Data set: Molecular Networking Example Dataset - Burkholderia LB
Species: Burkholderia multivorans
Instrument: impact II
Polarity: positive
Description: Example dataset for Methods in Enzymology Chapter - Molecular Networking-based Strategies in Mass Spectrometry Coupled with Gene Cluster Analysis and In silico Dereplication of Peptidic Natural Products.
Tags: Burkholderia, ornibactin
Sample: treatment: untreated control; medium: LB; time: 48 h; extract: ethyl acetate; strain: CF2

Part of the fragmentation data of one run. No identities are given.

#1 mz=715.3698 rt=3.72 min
Very strong [> 50 %] | 295.0962	313.1068	505.2313
Strong [15–50 %] | 331.1178	523.2429
Medium [4–15 %] | 249.0910	267.1016

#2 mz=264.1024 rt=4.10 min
Very strong [> 50 %] | 219.0918

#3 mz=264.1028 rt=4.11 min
Very strong [> 50 %] | 219.0909
Strong [15–50 %] | 91.0546	120.0805

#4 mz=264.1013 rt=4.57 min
Very strong [> 50 %] | 262.0976	264.1025
Strong [15–50 %] | 134.0459	182.0503	217.0761
Medium [4–15 %] | 70.0649

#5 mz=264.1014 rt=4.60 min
Very strong [> 50 %] | 182.0487	262.0967	264.1022
Strong [15–50 %] | 91.0544	134.0459	160.0512	217.0761
Medium [4–15 %] | 151.0460

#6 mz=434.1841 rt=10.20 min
Very strong [> 50 %] | 119.0854
Strong [15–50 %] | 135.0808
Medium [4–15 %] | 415.2125

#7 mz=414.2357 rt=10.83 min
Very strong [> 50 %] | 119.0847	414.2350
Strong [15–50 %] | 396.2246
Weak [≤ 4 %] | 91.0542

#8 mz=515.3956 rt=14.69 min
Very strong [> 50 %] | 350.2573
Strong [15–50 %] | 112.0279	131.0012	223.0483	231.1425	295.1942	313.2049	387.2413	515.3946
Medium [4–15 %] | 331.2156

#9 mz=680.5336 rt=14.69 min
Very strong [> 50 %] | 353.2654
Strong [15–50 %] | 350.2573	515.3955
Medium [4–15 %] | 231.1422	354.2692

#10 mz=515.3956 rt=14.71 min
Very strong [> 50 %] | 350.2576
Strong [15–50 %] | 112.0279	131.0014	223.0491	231.1427	295.1941	313.2048	387.2416	515.3953
Medium [4–15 %] | 85.1010

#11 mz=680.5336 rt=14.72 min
Very strong [> 50 %] | 353.2654
Strong [15–50 %] | 350.2573	515.3945
Medium [4–15 %] | 231.1422

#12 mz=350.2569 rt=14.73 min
Very strong [> 50 %] | 131.0011	295.1932	350.2571
Strong [15–50 %] | 112.0278	223.0486	313.2046
Medium [4–15 %] | 85.1000	95.0842
